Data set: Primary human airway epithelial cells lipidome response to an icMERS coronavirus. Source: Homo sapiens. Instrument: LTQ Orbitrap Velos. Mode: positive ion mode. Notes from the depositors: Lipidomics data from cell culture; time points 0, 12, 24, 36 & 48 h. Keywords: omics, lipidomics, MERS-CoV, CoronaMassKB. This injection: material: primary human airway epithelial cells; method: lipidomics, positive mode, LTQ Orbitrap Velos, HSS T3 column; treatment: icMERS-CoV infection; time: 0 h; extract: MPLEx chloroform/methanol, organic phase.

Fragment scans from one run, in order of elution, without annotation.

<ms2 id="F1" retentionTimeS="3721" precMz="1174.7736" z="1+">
<mz_array>1013.8917 1012.9250</mz_array>
<intensity_array>15.69 100.00</intensity_array>
</ms2>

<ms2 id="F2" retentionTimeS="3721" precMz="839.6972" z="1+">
<mz_array>821.8097 792.6714 781.7682 780.6934 779.7113 762.6946 656.7236 654.7394 184.7841 184.0049</mz_array>
<intensity_array>37.45 6.37 2.19 82.37 12.45 3.46 6.64 2.19 2.58 100.00</intensity_array>
</ms2>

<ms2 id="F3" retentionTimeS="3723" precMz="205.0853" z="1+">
<mz_array>192.1392 187.2410 163.9618 163.1156 149.0425 145.0767 135.0905 133.8841 123.1171 109.1056</mz_array>
<intensity_array>3.59 11.14 58.30 32.79 100.00 13.06 11.13 6.91 2.66 6.33</intensity_array>
</ms2>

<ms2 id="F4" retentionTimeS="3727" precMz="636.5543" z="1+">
<mz_array>619.6514 618.6490 601.6536 363.3577 341.3431 314.2015 313.3147 289.2503 271.2606 261.3182</mz_array>
<intensity_array>58.50 18.59 24.02 10.68 15.66 2.63 100.00 17.98 5.55 2.47</intensity_array>
</ms2>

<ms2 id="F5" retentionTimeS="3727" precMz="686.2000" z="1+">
<mz_array>361.0256 360.0283 359.0280 343.0160 341.0169 285.0092 239.0947 225.0428 221.0842 149.0447</mz_array>
<intensity_array>100.00 55.22 94.14 36.57 38.45 48.19 35.57 59.96 49.83 76.32</intensity_array>
</ms2>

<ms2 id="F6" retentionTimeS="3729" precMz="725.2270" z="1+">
<mz_array>707.6918 706.7292 682.6090 681.6204 666.5925 627.6226 390.3718 386.3135 364.3004 361.2773</mz_array>
<intensity_array>27.49 22.25 36.82 100.00 15.27 32.23 9.66 12.52 22.11 9.91</intensity_array>
</ms2>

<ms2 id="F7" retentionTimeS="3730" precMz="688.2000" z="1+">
<mz_array>431.0859 363.0229 362.0258 361.0253 360.0278 359.0312 357.0669 343.0148 221.0840 149.0446</mz_array>
<intensity_array>34.23 42.72 44.19 100.00 38.23 39.21 53.17 39.62 27.71 36.47</intensity_array>
</ms2>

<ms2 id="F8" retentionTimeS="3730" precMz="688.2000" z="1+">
<mz_array>433.1695 432.1731 431.1778 430.2310 429.1992 359.1406 358.1962 357.1779 356.1508 343.0854</mz_array>
<intensity_array>68.95 71.39 100.00 34.52 19.23 7.73 11.10 19.37 8.48 15.30</intensity_array>
</ms2>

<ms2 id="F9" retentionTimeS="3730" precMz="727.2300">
<mz_array>683.4877 563.5322 364.2874 363.2891 338.2786 337.2737 271.2404 164.0086 120.9659 95.0858</mz_array>
<intensity_array>19.24 9.39 31.64 100.00 9.92 36.28 9.82 22.90 14.76 9.72</intensity_array>
</ms2>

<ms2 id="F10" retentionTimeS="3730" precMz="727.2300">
<mz_array>709.6825 708.6088 683.7616 667.6942 628.7164 391.3657 390.3156 365.2826 364.2816 363.3447</mz_array>
<intensity_array>16.24 15.26 11.18 7.86 10.94 7.86 30.96 17.41 100.00 29.42</intensity_array>
</ms2>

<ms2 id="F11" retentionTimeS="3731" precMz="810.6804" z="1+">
<mz_array>751.5868 627.5902 626.5823 605.5482 603.5344 264.2684 207.9979 184.0732 146.9817 120.9660</mz_array>
<intensity_array>30.76 74.85 11.25 14.22 7.10 11.07 23.67 100.00 49.02 3.85</intensity_array>
</ms2>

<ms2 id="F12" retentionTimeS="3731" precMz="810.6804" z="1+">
<mz_array>793.7480 792.8208 752.4624 751.7032 750.8901 669.7173 648.6880 630.7609 627.6960 184.0760</mz_array>
<intensity_array>3.54 28.22 4.71 100.00 8.51 2.91 4.09 11.53 10.57 3.91</intensity_array>
</ms2>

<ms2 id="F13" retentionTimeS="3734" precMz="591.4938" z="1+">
<mz_array>574.5436 573.5295 555.6547 545.7573 535.4728 531.6071 337.0905 335.3463 313.3116 309.1217</mz_array>
<intensity_array>28.52 100.00 8.69 12.89 42.24 12.26 11.38 17.48 8.28 29.55</intensity_array>
</ms2>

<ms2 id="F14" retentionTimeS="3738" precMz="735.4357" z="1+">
<mz_array>718.3396 716.9364 637.7066 615.7148 593.7140 467.4075 379.4328 322.0648 185.0838 184.0655</mz_array>
<intensity_array>38.16 5.97 6.17 3.27 2.90 2.36 100.00 22.38 2.47 29.05</intensity_array>
</ms2>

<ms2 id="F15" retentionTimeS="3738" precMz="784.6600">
<mz_array>643.6052 421.3575 420.3542 419.3503 395.3419 394.3386 393.3343 391.2803 366.3066 184.0729</mz_array>
<intensity_array>11.02 14.97 21.19 9.33 18.66 26.61 14.87 4.39 4.97 100.00</intensity_array>
</ms2>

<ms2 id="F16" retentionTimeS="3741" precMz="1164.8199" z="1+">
<mz_array>1147.1184 1079.9718 1030.6339 988.8788 973.1301 922.9602 844.9542 800.8160 799.8452 580.3179</mz_array>
<intensity_array>100.00 35.39 34.33 39.37 36.53 34.24 30.98 30.17 33.39 43.59</intensity_array>
</ms2>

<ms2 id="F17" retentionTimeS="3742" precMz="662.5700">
<mz_array>646.2957 645.6747 644.9323 627.6534 363.3476 340.2008 339.3283 300.3264 289.2550 271.2319</mz_array>
<intensity_array>2.70 83.25 12.56 28.42 9.77 2.70 100.00 2.70 10.13 4.11</intensity_array>
</ms2>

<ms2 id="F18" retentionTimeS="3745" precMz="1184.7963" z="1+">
<mz_array>1023.9178 1022.9218</mz_array>
<intensity_array>13.18 100.00</intensity_array>
</ms2>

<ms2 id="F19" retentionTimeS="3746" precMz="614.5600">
<mz_array>483.5307 359.0634 357.0660 355.2835 292.2992 265.2712 264.2680 250.2516 133.0858 95.0853</mz_array>
<intensity_array>5.34 3.60 5.92 6.86 19.13 6.37 100.00 3.96 4.04 3.78</intensity_array>
</ms2>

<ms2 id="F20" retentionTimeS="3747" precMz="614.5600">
<mz_array>597.6597 596.7241 595.7830 579.6656 341.3792 340.3358 315.3547 314.3490 313.3537 292.3444</mz_array>
<intensity_array>100.00 56.60 17.97 95.97 31.18 30.18 18.46 33.87 19.45 17.88</intensity_array>
</ms2>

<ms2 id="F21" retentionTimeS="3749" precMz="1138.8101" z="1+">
<mz_array>1122.2159 1121.0869 1080.0328 1074.8035 1051.1471 1024.5562 962.0873 826.8962 523.4645 518.5415</mz_array>
<intensity_array>38.33 100.00 34.25 40.70 29.08 32.54 36.45 50.83 29.32 32.28</intensity_array>
</ms2>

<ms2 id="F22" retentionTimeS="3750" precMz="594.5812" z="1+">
<mz_array>577.6756 576.7205 558.7751</mz_array>
<intensity_array>7.65 100.00 2.07</intensity_array>
</ms2>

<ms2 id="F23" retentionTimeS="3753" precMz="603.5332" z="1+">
<mz_array>585.6785 584.6868 573.7160 572.7027 529.5869 339.3501 321.3297 265.3030 264.3082 247.2430</mz_array>
<intensity_array>81.64 100.00 12.26 11.69 22.25 20.70 15.28 87.21 98.49 13.16</intensity_array>
</ms2>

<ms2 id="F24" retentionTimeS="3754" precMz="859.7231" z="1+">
<mz_array>841.8058 801.8329 799.8771 774.7466 674.7407 673.8304 184.0273</mz_array>
<intensity_array>13.72 1.63 1.72 1.08 11.22 1.17 100.00</intensity_array>
</ms2>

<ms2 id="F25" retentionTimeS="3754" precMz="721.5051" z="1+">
<mz_array>704.7480 703.8251 702.7769 661.7449 660.6731 606.7427 580.6536 579.5927 185.0601 184.0576</mz_array>
<intensity_array>11.26 48.12 39.36 10.22 15.19 15.87 45.90 30.30 9.39 100.00</intensity_array>
</ms2>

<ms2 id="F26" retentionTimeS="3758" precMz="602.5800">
<mz_array>602.5854 584.5753 572.5758 282.2788 264.2682 252.2683 236.2368</mz_array>
<intensity_array>7.43 3.57 2.03 19.12 100.00 11.40 1.52</intensity_array>
</ms2>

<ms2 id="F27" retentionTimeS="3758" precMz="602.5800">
<mz_array>585.5746 584.7048 572.6973 380.4209 338.4143 282.3031 265.2405 264.3217 252.3015</mz_array>
<intensity_array>2.49 100.00 14.88 1.92 3.14 6.96 2.19 78.56 2.18</intensity_array>
</ms2>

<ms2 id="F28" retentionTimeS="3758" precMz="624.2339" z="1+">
<mz_array>369.1216 355.0696 299.0612 295.1029 281.0506 239.0947 225.0427 221.0842 167.0552 149.0447</mz_array>
<intensity_array>12.34 9.47 43.29 41.46 23.35 66.70 97.02 100.00 23.78 54.10</intensity_array>
</ms2>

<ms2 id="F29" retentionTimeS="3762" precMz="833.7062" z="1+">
<mz_array>816.8018 791.7129 775.6779 774.9639 747.6425 693.7900 654.7430 651.7581 185.0105 184.0257</mz_array>
<intensity_array>12.18 1.44 5.57 1.07 13.37 2.56 1.07 1.60 13.53 100.00</intensity_array>
</ms2>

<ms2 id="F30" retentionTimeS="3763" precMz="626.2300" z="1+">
<mz_array>299.0608 239.0945 227.0387 226.0423 225.0425 223.0803 222.0841 221.0841 167.0552 149.0446</mz_array>
<intensity_array>31.67 68.41 39.50 32.13 97.66 39.50 29.91 100.00 27.56 69.63</intensity_array>
</ms2>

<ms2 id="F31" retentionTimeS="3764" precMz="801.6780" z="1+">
<mz_array>784.7605 759.6050 678.7054 661.7266 660.7618 659.8047 185.0120 184.0110</mz_array>
<intensity_array>29.83 4.66 1.27 33.74 3.56 2.52 14.93 100.00</intensity_array>
</ms2>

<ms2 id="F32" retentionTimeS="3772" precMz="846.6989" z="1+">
<mz_array>787.5590 705.5751 661.6101 399.2026 307.2963 186.0778 185.0769 184.0730 170.1532 146.9813</mz_array>
<intensity_array>6.53 10.14 8.97 13.22 2.97 5.54 14.62 100.00 3.68 7.06</intensity_array>
</ms2>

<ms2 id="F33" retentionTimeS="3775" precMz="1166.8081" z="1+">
<mz_array>1149.2008 1143.8004 1130.9269 1120.6892 1108.7881 1079.8787 832.8826 826.7397 657.6958 499.5272</mz_array>
<intensity_array>100.00 62.77 52.19 52.54 74.59 56.46 48.34 49.19 49.22 39.91</intensity_array>
</ms2>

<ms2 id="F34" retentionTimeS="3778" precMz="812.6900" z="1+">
<mz_array>753.5954 632.6326 629.6032 627.5308 605.5477 207.9976 184.0729 146.9813 124.9994 120.9660</mz_array>
<intensity_array>2.28 2.31 2.58 4.83 12.41 47.90 100.00 2.27 1.45 6.18</intensity_array>
</ms2>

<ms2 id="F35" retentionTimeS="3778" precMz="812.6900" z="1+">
<mz_array>794.7955 753.7354 725.6483 714.7439 671.7931 650.7661 627.6334 605.7097 207.9482 184.0369</mz_array>
<intensity_array>7.56 17.60 12.84 4.39 8.91 100.00 7.78 11.69 10.87 12.89</intensity_array>
</ms2>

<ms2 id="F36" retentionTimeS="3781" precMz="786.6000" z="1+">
<mz_array>768.8374 767.8954 645.7540 644.7876 624.7338 601.6332 394.3776 393.3694 392.3689 184.0670</mz_array>
<intensity_array>11.52 6.27 48.32 12.27 100.00 5.13 9.86 9.67 5.98 86.91</intensity_array>
</ms2>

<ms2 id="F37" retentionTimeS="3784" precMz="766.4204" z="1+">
<mz_array>749.6763 748.7261 723.6127 707.6598 642.7307 641.7170 625.6501 586.7131 294.3661 264.2726</mz_array>
<intensity_array>27.32 22.69 73.00 51.51 37.82 100.00 60.30 21.41 18.25 18.76</intensity_array>
</ms2>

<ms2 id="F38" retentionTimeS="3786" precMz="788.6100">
<mz_array>771.7625 770.8032 769.8469 647.7405 626.8846 603.6333 524.5573 504.5772 185.0914 184.0387</mz_array>
<intensity_array>1.81 6.96 3.63 19.26 3.10 43.48 1.79 1.16 6.74 100.00</intensity_array>
</ms2>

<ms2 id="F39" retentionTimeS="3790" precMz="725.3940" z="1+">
<mz_array>709.0394 708.3202 706.7550 352.2010 351.3372 340.0247 333.3521 237.2410</mz_array>
<intensity_array>1.14 51.56 3.25 1.88 100.00 24.68 26.98 1.63</intensity_array>
</ms2>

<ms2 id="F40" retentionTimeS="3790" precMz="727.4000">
<mz_array>710.4530 709.5153 708.7809 353.3870 352.3894 351.3827 342.0238 339.9985 334.3700 333.3975</mz_array>
<intensity_array>54.83 68.21 17.05 40.26 100.00 84.62 8.61 24.43 29.79 20.87</intensity_array>
</ms2>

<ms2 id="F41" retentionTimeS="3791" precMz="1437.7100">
<mz_array>1420.2004 1402.5005 1399.8868 1383.1018 1353.1708 1350.1443 1216.0078 977.7642 835.7697 834.0891</mz_array>
<intensity_array>70.97 69.04 41.16 25.17 100.00 70.82 29.45 25.58 45.58 38.28</intensity_array>
</ms2>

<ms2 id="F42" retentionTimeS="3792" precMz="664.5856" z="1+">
<mz_array>647.6525 646.7037 629.6447 609.2336 608.4875 607.4951 552.4265 551.4816 365.3479 339.3144</mz_array>
<intensity_array>35.62 10.88 46.85 4.17 100.00 13.22 13.85 4.75 10.55 11.19</intensity_array>
</ms2>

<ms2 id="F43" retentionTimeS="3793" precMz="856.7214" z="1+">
<mz_array>838.9008 798.8632 797.7732 796.7889 769.6230 694.7854 676.8123 673.7947 671.7025 184.0055</mz_array>
<intensity_array>7.00 1.71 24.05 3.02 4.53 100.00 2.83 2.64 4.47 13.51</intensity_array>
</ms2>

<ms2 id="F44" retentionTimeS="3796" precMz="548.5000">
<mz_array>531.5964 530.7648 529.8058 476.0448 475.4011 473.7129 419.4218 264.3215</mz_array>
<intensity_array>17.91 15.55 3.96 3.92 100.00 1.66 5.58 2.16</intensity_array>
</ms2>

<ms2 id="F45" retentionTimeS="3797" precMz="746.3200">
<mz_array>729.6770 728.7900 727.7898 685.7131 606.5289 605.6631 604.6649 603.7290 339.3386 184.0433</mz_array>
<intensity_array>1.55 4.63 5.78 1.69 3.09 100.00 9.20 1.56 1.60 28.76</intensity_array>
</ms2>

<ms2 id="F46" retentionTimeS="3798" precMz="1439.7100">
<mz_array>1422.5536 1421.7430 1395.1376 1380.2026 1300.1289 893.9440 880.2767 863.4946 796.8716 313.2486</mz_array>
<intensity_array>100.00 76.95 36.40 39.48 38.04 39.97 50.24 54.93 35.33 29.42</intensity_array>
</ms2>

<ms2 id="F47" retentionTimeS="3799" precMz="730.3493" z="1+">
<mz_array>712.7330 711.7791 589.6696 392.3416 391.3396 390.3370 367.3650 364.3158 340.3197 339.3483</mz_array>
<intensity_array>17.88 8.76 3.83 100.00 18.44 16.82 7.24 24.65 3.93 25.85</intensity_array>
</ms2>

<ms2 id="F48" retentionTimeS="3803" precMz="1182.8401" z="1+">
<mz_array>1173.7670 1165.1710 1121.3772 1097.9336 1081.6368 926.5450 844.7205 840.9435 696.9855 622.4611</mz_array>
<intensity_array>26.62 100.00 54.73 30.18 34.04 21.95 23.83 30.01 21.24 24.51</intensity_array>
</ms2>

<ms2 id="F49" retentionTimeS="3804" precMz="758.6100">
<mz_array>741.4851 740.7463 617.7353 396.0328 395.4237 393.1049 392.3791 365.0766 364.3603 184.1110</mz_array>
<intensity_array>1.25 25.73 2.07 3.09 41.80 3.52 59.57 5.82 100.00 2.77</intensity_array>
</ms2>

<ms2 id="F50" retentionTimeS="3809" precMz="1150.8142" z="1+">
<mz_array>1133.1848 1115.1613 880.9948 802.8168 664.7043 574.5023 549.6605 548.4261 547.3609 504.4876</mz_array>
<intensity_array>20.30 14.39 11.68 20.75 12.07 8.77 9.00 100.00 12.60 11.53</intensity_array>
</ms2>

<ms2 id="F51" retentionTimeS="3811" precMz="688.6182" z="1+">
<mz_array>670.8554</mz_array>
<intensity_array>100.00</intensity_array>
</ms2>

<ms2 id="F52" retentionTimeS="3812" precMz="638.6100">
<mz_array>602.8508 359.9255 312.3022 311.2943 283.2626 235.1788 235.1087 209.7807 200.8723 112.9831</mz_array>
<intensity_array>23.48 21.62 21.11 100.00 90.72 19.71 19.13 18.77 20.32 22.11</intensity_array>
</ms2>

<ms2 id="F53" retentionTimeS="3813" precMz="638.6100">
<mz_array>621.6717 620.7552 619.8371 604.7258 603.6530 341.3538 339.4073 337.4167 311.3695 283.2527</mz_array>
<intensity_array>32.54 100.00 6.97 7.01 28.00 73.44 25.98 9.03 10.41 9.51</intensity_array>
</ms2>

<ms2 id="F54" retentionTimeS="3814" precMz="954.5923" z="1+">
<mz_array>937.8341 937.0270 936.1663 896.9159 895.9517 894.8882 877.7664 869.8545 865.8517 847.6564</mz_array>
<intensity_array>32.97 100.00 61.32 31.19 27.35 77.45 31.77 51.30 21.79 40.50</intensity_array>
</ms2>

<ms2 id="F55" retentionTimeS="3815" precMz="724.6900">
<mz_array>708.4904 707.7081 706.7687 682.6130 681.5599 666.8293 627.7190 364.3304 351.3702 333.3989</mz_array>
<intensity_array>51.22 46.85 61.23 29.44 100.00 77.54 37.08 29.57 98.78 27.59</intensity_array>
</ms2>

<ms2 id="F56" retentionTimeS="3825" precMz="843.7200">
<mz_array>825.8699 825.1963 785.6694 784.8436 783.8749 658.7286 657.8082 186.0213 185.0270 184.0286</mz_array>
<intensity_array>40.99 3.07 1.67 1.63 2.45 27.34 2.86 8.25 27.27 100.00</intensity_array>
</ms2>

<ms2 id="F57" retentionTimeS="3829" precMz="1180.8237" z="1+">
<mz_array>1163.2811 1162.6182 1137.0543 1121.1304 1119.2655 1095.7740 1037.1133 854.8177 722.7631 338.2467</mz_array>
<intensity_array>100.00 56.43 35.48 43.37 31.90 68.51 46.21 43.39 38.25 37.61</intensity_array>
</ms2>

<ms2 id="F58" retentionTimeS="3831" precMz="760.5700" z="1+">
<mz_array>742.7721 620.3855 619.7308 396.3950 393.3807 392.3467 366.3542 365.2932 364.2662 184.0081</mz_array>
<intensity_array>10.58 5.05 100.00 4.47 9.63 5.90 5.05 8.99 7.68 76.86</intensity_array>
</ms2>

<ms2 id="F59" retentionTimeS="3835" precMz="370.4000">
<mz_array>353.2918 339.4070 338.4107 329.0967 328.3489 324.3864 310.2516 216.2367 195.1786</mz_array>
<intensity_array>6.09 19.60 100.00 2.52 1.64 2.27 2.51 1.43 1.02</intensity_array>
</ms2>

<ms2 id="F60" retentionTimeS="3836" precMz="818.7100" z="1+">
<mz_array>187.0807 186.0773 185.0766 184.0729 127.0036 124.9995 104.1068 98.9840</mz_array>
<intensity_array>2.19 20.03 28.52 100.00 1.03 7.71 1.51 1.93</intensity_array>
</ms2>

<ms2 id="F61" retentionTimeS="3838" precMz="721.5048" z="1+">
<mz_array>704.7025 703.8279 702.8341 685.8812 661.8516 660.8783 606.7867 580.7583 185.0328 184.0532</mz_array>
<intensity_array>24.08 84.16 47.44 15.54 15.51 19.02 28.69 27.57 15.15 100.00</intensity_array>
</ms2>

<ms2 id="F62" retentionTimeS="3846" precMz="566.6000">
<mz_array>548.5759 508.5442 327.3366 310.3083 300.3270 299.3050 298.3102 282.2785 267.2675 239.2364</mz_array>
<intensity_array>14.83 4.43 3.83 4.42 5.44 3.76 4.47 4.68 100.00 3.81</intensity_array>
</ms2>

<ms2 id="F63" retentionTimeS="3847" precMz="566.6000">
<mz_array>549.6163 548.6799 547.7490 508.6597 310.3531 309.3803 299.3564 295.3448 282.3441 267.3210</mz_array>
<intensity_array>24.65 56.15 8.65 57.08 8.92 13.94 6.23 3.69 8.20 100.00</intensity_array>
</ms2>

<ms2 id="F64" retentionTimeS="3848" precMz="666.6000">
<mz_array>649.6505 648.7449 631.6520 630.7610 610.5064 343.3130 342.3433 341.3176 311.2965 290.2573</mz_array>
<intensity_array>13.02 100.00 7.32 6.62 2.22 8.28 14.51 7.54 1.83 2.43</intensity_array>
</ms2>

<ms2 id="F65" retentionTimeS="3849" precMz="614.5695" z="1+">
<mz_array>551.5941 497.5471 496.5440 483.5320 392.3856 357.0663 292.2988 264.2677 227.2001 118.1223</mz_array>
<intensity_array>5.18 100.00 18.88 4.86 3.57 3.65 7.18 34.57 2.70 9.10</intensity_array>
</ms2>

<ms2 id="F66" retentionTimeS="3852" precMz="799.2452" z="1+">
<mz_array>781.9224 781.1923 756.6353 740.7955 739.7622 711.8799 658.7714 657.7477 547.5704 184.0725</mz_array>
<intensity_array>82.77 30.33 22.42 49.47 81.37 24.90 75.63 57.92 48.55 100.00</intensity_array>
</ms2>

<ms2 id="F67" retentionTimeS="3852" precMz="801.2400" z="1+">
<mz_array>783.8391 782.9308 771.6929 742.7471 740.8877 739.7950 660.8656 660.0109 598.8655 184.0222</mz_array>
<intensity_array>48.14 26.68 9.41 10.31 8.65 4.81 12.43 14.50 5.26 100.00</intensity_array>
</ms2>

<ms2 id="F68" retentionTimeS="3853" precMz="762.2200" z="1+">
<mz_array>361.0250 301.0583 300.0615 299.0610 283.0479 225.0426 185.0765 184.0729 167.0550 149.0445</mz_array>
<intensity_array>22.99 28.37 15.17 21.53 15.69 15.10 14.48 100.00 15.86 34.11</intensity_array>
</ms2>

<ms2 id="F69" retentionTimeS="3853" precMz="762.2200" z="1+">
<mz_array>507.1663 506.1731 505.1767 433.1219 432.1400 431.1357 283.0483 282.0756 281.0840 184.0513</mz_array>
<intensity_array>89.36 59.13 89.99 36.74 30.71 50.98 100.00 45.56 65.82 32.50</intensity_array>
</ms2>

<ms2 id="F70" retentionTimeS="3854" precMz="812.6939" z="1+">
<mz_array>627.5308 605.5476 422.3711 264.2669 207.9975 184.0728 124.9991 120.9659 110.0211 109.1006</mz_array>
<intensity_array>6.85 19.03 1.50 2.16 60.60 100.00 1.89 8.09 2.51 1.71</intensity_array>
</ms2>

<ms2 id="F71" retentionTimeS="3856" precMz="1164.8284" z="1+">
<mz_array>1147.2395 1137.4465 1121.6615 1107.0524 677.8268 603.8104 563.9060 562.3940 533.7915 464.5325</mz_array>
<intensity_array>100.00 26.28 31.12 44.24 53.04 39.23 23.70 39.11 34.73 23.91</intensity_array>
</ms2>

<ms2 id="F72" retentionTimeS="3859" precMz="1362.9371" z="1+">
<mz_array>1354.0299 1345.3173 1327.1641 1304.2306 1301.4116 1185.0574 1080.6973 843.6912 834.9619 579.3845</mz_array>
<intensity_array>56.58 80.36 65.02 67.20 59.52 57.23 100.00 84.89 69.19 63.61</intensity_array>
</ms2>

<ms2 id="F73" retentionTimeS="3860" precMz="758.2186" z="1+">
<mz_array>415.0360 359.0280 355.0697 341.0172 299.0613 281.0508 225.0427 221.0842 167.0553 149.0447</mz_array>
<intensity_array>49.02 69.29 39.53 28.66 100.00 48.61 29.30 35.79 23.78 57.37</intensity_array>
</ms2>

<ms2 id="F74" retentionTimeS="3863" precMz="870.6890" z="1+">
<mz_array>852.9735 852.0291 812.9061 811.8381 810.8519 794.7990 685.7429 632.7502 606.5761 184.0455</mz_array>
<intensity_array>6.71 2.29 3.82 5.54 3.79 12.78 61.47 1.86 4.65 100.00</intensity_array>
</ms2>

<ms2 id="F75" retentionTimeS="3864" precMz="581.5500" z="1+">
<mz_array>564.6412 563.6695 562.6973 339.3375 313.3078 296.3163 268.2795 267.3109 240.2342 239.2341</mz_array>
<intensity_array>4.53 100.00 18.07 11.01 39.34 4.75 7.45 6.21 4.23 9.26</intensity_array>
</ms2>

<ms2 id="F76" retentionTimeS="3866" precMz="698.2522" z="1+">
<mz_array>369.1213 355.0695 299.0611 295.1028 281.0505 239.0946 225.0426 221.0841 167.0551 149.0446</mz_array>
<intensity_array>19.82 12.12 56.54 43.33 30.10 68.36 92.87 100.00 26.46 61.87</intensity_array>
</ms2>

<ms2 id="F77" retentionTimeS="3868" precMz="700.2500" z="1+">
<mz_array>299.0609 295.1025 239.0945 227.0384 225.0424 223.0803 222.0844 221.0840 167.0550 149.0446</mz_array>
<intensity_array>43.48 32.76 69.34 30.13 92.87 29.86 27.15 100.00 32.18 76.61</intensity_array>
</ms2>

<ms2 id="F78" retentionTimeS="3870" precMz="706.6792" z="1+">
<mz_array>662.7339 539.6256 453.2216 452.4161 265.2713 264.2678 184.0729 153.9713 133.9498 124.9994</mz_array>
<intensity_array>1.47 1.51 1.82 1.56 1.81 7.25 100.00 1.86 1.58 2.21</intensity_array>
</ms2>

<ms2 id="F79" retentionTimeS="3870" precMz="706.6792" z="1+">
<mz_array>689.7974 688.7576 687.7546 649.7517 648.7155 630.6995 580.4570 579.5079 565.7010 184.0213</mz_array>
<intensity_array>14.82 34.83 9.61 5.33 100.00 77.87 17.04 14.63 6.90 26.43</intensity_array>
</ms2>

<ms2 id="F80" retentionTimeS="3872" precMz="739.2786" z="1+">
<mz_array>722.7620 721.8085 720.8114 703.7161 695.7759 683.6940 678.8193 641.7113 614.6895 608.8364</mz_array>
<intensity_array>20.70 100.00 70.66 17.18 21.02 22.49 16.34 17.60 16.52 14.59</intensity_array>
</ms2>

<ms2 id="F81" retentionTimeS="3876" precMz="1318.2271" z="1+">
<mz_array>1300.4546 1287.7942 1258.3041 1235.9769 1063.1191 1027.5005 1019.9038 979.8822 868.8156 681.7161</mz_array>
<intensity_array>100.00 19.70 13.45 15.19 17.87 19.07 14.21 15.77 11.44 14.10</intensity_array>
</ms2>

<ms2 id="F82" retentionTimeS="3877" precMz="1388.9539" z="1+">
<mz_array>1370.5499 1329.4155 1033.1136 867.5273 843.7106 817.8518 815.6771 720.1292 693.6940 681.6958</mz_array>
<intensity_array>91.22 98.70 60.65 67.52 64.03 82.28 76.14 95.22 67.00 100.00</intensity_array>
</ms2>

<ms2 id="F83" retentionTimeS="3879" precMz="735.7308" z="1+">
<mz_array>718.8330 717.7887 717.1464 677.6311 675.7249 648.7297 637.7075 630.8054 185.1570 184.0877</mz_array>
<intensity_array>40.16 61.67 25.85 25.68 13.26 100.00 11.91 73.73 17.52 98.44</intensity_array>
</ms2>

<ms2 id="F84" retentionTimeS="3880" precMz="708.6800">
<mz_array>690.6616 632.0430 607.3876 526.9946 266.2841 227.1996 186.0774 185.0764 184.0728</mz_array>
<intensity_array>12.84 7.20 10.94 6.23 8.81 13.08 8.85 30.51 100.00</intensity_array>
</ms2>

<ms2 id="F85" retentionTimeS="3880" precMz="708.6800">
<mz_array>691.8125 690.8208 689.8718 673.7350 673.0044 663.6689 652.6888 650.7550 632.8346 582.6273</mz_array>
<intensity_array>61.13 100.00 43.24 26.31 10.37 34.92 11.95 39.38 29.80 13.06</intensity_array>
</ms2>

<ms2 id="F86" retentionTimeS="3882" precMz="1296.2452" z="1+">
<mz_array>1279.2528 1278.5374 1236.5500 1207.0802 1200.2557 1184.2587 1179.5753 1111.0137 1052.0917 920.1022</mz_array>
<intensity_array>100.00 97.14 71.34 43.59 57.44 54.38 47.45 44.16 55.32 45.45</intensity_array>
</ms2>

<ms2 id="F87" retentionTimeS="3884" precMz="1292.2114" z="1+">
<mz_array>1275.1993 1274.1531 1255.9941 1232.1780 1230.8687 1218.6990 1174.3661 895.8922 811.5956 713.4276</mz_array>
<intensity_array>91.55 100.00 64.31 80.34 53.29 45.10 40.28 53.66 35.20 35.71</intensity_array>
</ms2>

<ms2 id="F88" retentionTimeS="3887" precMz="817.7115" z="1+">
<mz_array>799.8621 757.9172 676.8507 632.7172 631.7075 184.0800</mz_array>
<intensity_array>12.44 1.01 1.11 15.30 1.41 100.00</intensity_array>
</ms2>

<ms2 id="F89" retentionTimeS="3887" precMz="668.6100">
<mz_array>668.6061 650.6306 580.5987 566.5864 538.5563 524.5368 324.3606 311.2939 283.2635 282.2777</mz_array>
<intensity_array>74.98 98.55 14.78 19.11 13.42 13.92 21.21 100.00 26.45 13.58</intensity_array>
</ms2>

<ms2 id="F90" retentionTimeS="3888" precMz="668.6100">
<mz_array>651.7216 650.7909 649.8624 633.6977 367.3608 366.3592 343.3968 342.3474 341.3520 311.3604</mz_array>
<intensity_array>38.16 70.12 13.18 100.00 22.83 26.12 26.27 39.50 18.91 12.29</intensity_array>
</ms2>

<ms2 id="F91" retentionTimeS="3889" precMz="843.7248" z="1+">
<mz_array>826.7915 825.8142 785.8135 784.7898 783.8066 659.6434 658.7216 657.7180 184.9384 184.0260</mz_array>
<intensity_array>2.54 25.71 3.08 1.79 5.04 1.68 100.00 9.55 5.42 84.57</intensity_array>
</ms2>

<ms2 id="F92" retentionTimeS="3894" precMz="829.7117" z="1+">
<mz_array>812.5901 811.8130 769.9207 741.8436 688.7417 687.8108 644.7473 547.6001 185.0324 184.0235</mz_array>
<intensity_array>1.24 30.57 1.88 1.16 73.05 6.04 1.41 1.47 1.05 100.00</intensity_array>
</ms2>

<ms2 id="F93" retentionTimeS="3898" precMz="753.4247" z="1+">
<mz_array>736.5361 735.7732 734.1174 380.0397 379.4183 361.4317 340.0959</mz_array>
<intensity_array>35.28 9.39 1.24 3.87 100.00 32.10 18.14</intensity_array>
</ms2>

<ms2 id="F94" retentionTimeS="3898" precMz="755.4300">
<mz_array>738.4519 737.4158 392.4760 381.4382 380.4218 379.4233 365.3353 364.4410 342.0848 340.0802</mz_array>
<intensity_array>85.89 14.97 11.21 66.65 45.80 100.00 10.12 11.24 13.73 22.99</intensity_array>
</ms2>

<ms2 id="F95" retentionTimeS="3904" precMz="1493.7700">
<mz_array>1476.4688 1475.4537 1408.8081 1387.3403 1367.4823 1323.1444 1252.8510 1180.1128 892.5188 888.8726</mz_array>
<intensity_array>62.74 100.00 52.92 58.21 72.25 45.63 63.28 41.82 50.40 61.02</intensity_array>
</ms2>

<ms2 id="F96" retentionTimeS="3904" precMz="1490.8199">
<mz_array>1473.6019 1472.8390 1428.5618 1250.3964 1236.3391 1210.8101 1209.8506 899.5962 874.6813 873.5966</mz_array>
<intensity_array>33.13 20.85 21.57 22.53 40.11 24.12 46.41 100.00 73.68 61.13</intensity_array>
</ms2>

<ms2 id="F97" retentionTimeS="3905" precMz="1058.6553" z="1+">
<mz_array>1041.0360 1039.8917 973.9626 805.6793 751.7205 749.7587 723.6338 607.7655 431.4155 428.3668</mz_array>
<intensity_array>61.35 30.13 28.40 39.38 43.83 100.00 33.51 32.99 42.61 48.39</intensity_array>
</ms2>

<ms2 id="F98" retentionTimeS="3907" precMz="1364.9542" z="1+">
<mz_array>1347.9894 1347.1594 1319.2507 1305.1124 1219.2427 1202.9899 1189.4170 1118.0603 1109.2140 1051.6144</mz_array>
<intensity_array>69.63 50.17 37.00 57.02 35.04 45.45 48.97 100.00 45.62 75.83</intensity_array>
</ms2>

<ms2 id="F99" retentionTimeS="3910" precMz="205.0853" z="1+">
<mz_array>188.1187 187.2145 163.9481 163.0499 148.9855 147.0903 145.1331 131.0348 113.1019 105.0247</mz_array>
<intensity_array>12.63 24.88 87.01 24.79 100.00 2.65 12.98 2.17 3.12 19.76</intensity_array>
</ms2>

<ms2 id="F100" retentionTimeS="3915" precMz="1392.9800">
<mz_array>872.6854 871.5829 854.6708 853.6903 825.6016 818.6624 817.6869 800.5778 799.5345 718.4816</mz_array>
<intensity_array>85.99 46.95 33.08 47.63 24.23 57.57 100.00 58.50 46.83 29.22</intensity_array>
</ms2>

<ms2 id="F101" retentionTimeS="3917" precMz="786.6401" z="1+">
<mz_array>423.3829 395.3517 392.2923 364.2608 294.3153 266.2841 184.0732 124.9997 97.1012 95.0855</mz_array>
<intensity_array>33.67 40.41 7.02 5.60 4.26 3.58 100.00 2.75 2.83 3.25</intensity_array>
</ms2>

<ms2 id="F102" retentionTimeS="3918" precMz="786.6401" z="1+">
<mz_array>768.7711 645.7688 423.4214 395.3969 393.1904 392.3310 390.3434 364.3156 266.2950 184.0563</mz_array>
<intensity_array>29.98 2.82 37.18 33.94 2.66 100.00 2.86 70.07 3.56 16.16</intensity_array>
</ms2>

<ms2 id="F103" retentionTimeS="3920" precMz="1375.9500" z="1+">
<mz_array>1359.3228 1342.4905 1339.8459 1246.2443 1236.2656 1049.3861 1000.9995 980.2772 823.3063 475.4937</mz_array>
<intensity_array>69.56 73.53 79.90 76.32 72.06 98.92 69.66 64.02 100.00 71.23</intensity_array>
</ms2>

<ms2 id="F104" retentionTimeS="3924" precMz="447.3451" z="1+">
<mz_array>431.1584 430.3658 429.4344 307.1776 289.1706 287.7791 149.0165 141.1201 99.1221 85.1143</mz_array>
<intensity_array>7.16 1.93 7.67 34.28 100.00 2.83 4.57 71.29 18.04 19.82</intensity_array>
</ms2>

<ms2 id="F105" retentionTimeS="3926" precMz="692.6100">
<mz_array>676.4690 675.7239 674.9214 674.0965 657.7258 577.7347 391.3958 341.3415 317.3312 299.3369</mz_array>
<intensity_array>4.59 100.00 13.93 4.46 43.86 2.05 25.84 33.48 13.29 4.81</intensity_array>
</ms2>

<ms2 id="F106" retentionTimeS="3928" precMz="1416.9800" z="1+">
<mz_array>1399.3511 1163.9851 871.6371 853.6984 851.5121 843.6561 825.6605 717.7532 575.6788 547.6251</mz_array>
<intensity_array>18.32 17.05 100.00 63.96 9.34 95.26 39.62 12.14 16.61 10.15</intensity_array>
</ms2>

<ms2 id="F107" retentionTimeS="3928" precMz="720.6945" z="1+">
<mz_array>702.6723 579.5279 328.3190 310.3098 282.2796 264.2695 185.0775 184.0730 124.9995 95.0855</mz_array>
<intensity_array>5.00 1.94 3.26 3.36 1.96 1.84 2.59 100.00 2.13 1.97</intensity_array>
</ms2>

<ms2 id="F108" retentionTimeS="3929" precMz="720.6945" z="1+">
<mz_array>703.7310 702.8367 702.0142 662.7611 660.7018 644.8198 605.7052 579.6283 451.3634 184.0381</mz_array>
<intensity_array>33.01 100.00 18.53 30.03 8.50 19.56 31.23 34.86 9.14 27.78</intensity_array>
</ms2>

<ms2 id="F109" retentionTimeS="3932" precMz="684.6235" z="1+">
<mz_array>667.7064 666.7913 665.9442 628.6730 553.7360 552.7851 430.1592 429.1821 355.1333 341.1072</mz_array>
<intensity_array>15.18 62.78 9.30 9.78 36.96 15.28 24.41 100.00 19.81 12.99</intensity_array>
</ms2>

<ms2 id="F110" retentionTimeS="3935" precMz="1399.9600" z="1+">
<mz_array>853.7394 852.7120 851.7240 850.6296 824.7896 823.7059 822.7507 576.7078 575.7043 548.6100</mz_array>
<intensity_array>27.54 100.00 96.39 52.44 71.63 65.23 31.71 23.55 24.05 26.05</intensity_array>
</ms2>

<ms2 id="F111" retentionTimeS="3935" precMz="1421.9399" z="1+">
<mz_array>601.5181 575.5022 573.4868 547.4714 274.9689 256.9582 237.2209 135.1167 121.1010 95.0854</mz_array>
<intensity_array>13.24 34.01 33.40 13.76 100.00 12.10 5.73 4.17 4.09 5.76</intensity_array>
</ms2>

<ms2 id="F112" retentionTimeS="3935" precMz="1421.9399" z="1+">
<mz_array>875.6180 849.6278 848.7917 847.6051 829.5914 821.6317 601.6498 575.6213 573.6189 547.5804</mz_array>
<intensity_array>40.87 97.80 5.27 100.00 5.04 34.64 14.33 37.57 39.55 14.88</intensity_array>
</ms2>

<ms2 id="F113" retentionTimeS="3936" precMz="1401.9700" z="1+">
<mz_array>1357.5031 1317.1594 1144.1759 1118.0743 855.8044 827.1624 809.5732 715.1621 576.8666 496.1898</mz_array>
<intensity_array>76.95 62.39 52.27 52.86 73.14 100.00 64.88 62.61 71.46 83.62</intensity_array>
</ms2>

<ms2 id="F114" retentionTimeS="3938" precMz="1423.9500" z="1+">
<mz_array>602.5211 577.5082 576.5050 575.4972 574.4884 573.4857 548.4709 275.9724 274.9685 256.9577</mz_array>
<intensity_array>7.76 9.22 16.36 18.91 18.32 13.48 6.43 7.61 100.00 10.21</intensity_array>
</ms2>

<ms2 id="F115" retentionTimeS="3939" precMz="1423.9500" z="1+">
<mz_array>876.6410 851.5876 850.5884 849.5854 848.6007 847.5995 822.5880 576.6171 575.6165 574.5864</mz_array>
<intensity_array>38.21 50.73 96.63 100.00 96.48 60.16 31.64 36.57 39.23 31.69</intensity_array>
</ms2>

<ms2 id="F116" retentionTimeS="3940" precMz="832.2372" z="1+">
<mz_array>415.0360 359.0279 355.0696 299.0612 285.0091 281.0507 239.0947 225.0426 221.0842 149.0447</mz_array>
<intensity_array>23.80 28.34 100.00 51.27 27.12 27.44 25.95 19.92 37.26 31.84</intensity_array>
</ms2>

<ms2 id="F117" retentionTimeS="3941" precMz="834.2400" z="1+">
<mz_array>357.0665 356.0694 355.0691 299.0608 285.0088 281.0504 239.0943 225.0424 221.0838 149.0445</mz_array>
<intensity_array>67.58 53.66 100.00 61.96 32.64 32.86 37.40 32.25 60.11 57.37</intensity_array>
</ms2>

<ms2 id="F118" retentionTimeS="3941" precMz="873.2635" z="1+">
<mz_array>871.7139 430.0453 396.0676 364.7380 339.4153 292.0702 229.9734 186.0773 185.0764 184.0729</mz_array>
<intensity_array>1.78 1.68 1.67 1.94 1.86 1.83 1.86 5.97 17.05 100.00</intensity_array>
</ms2>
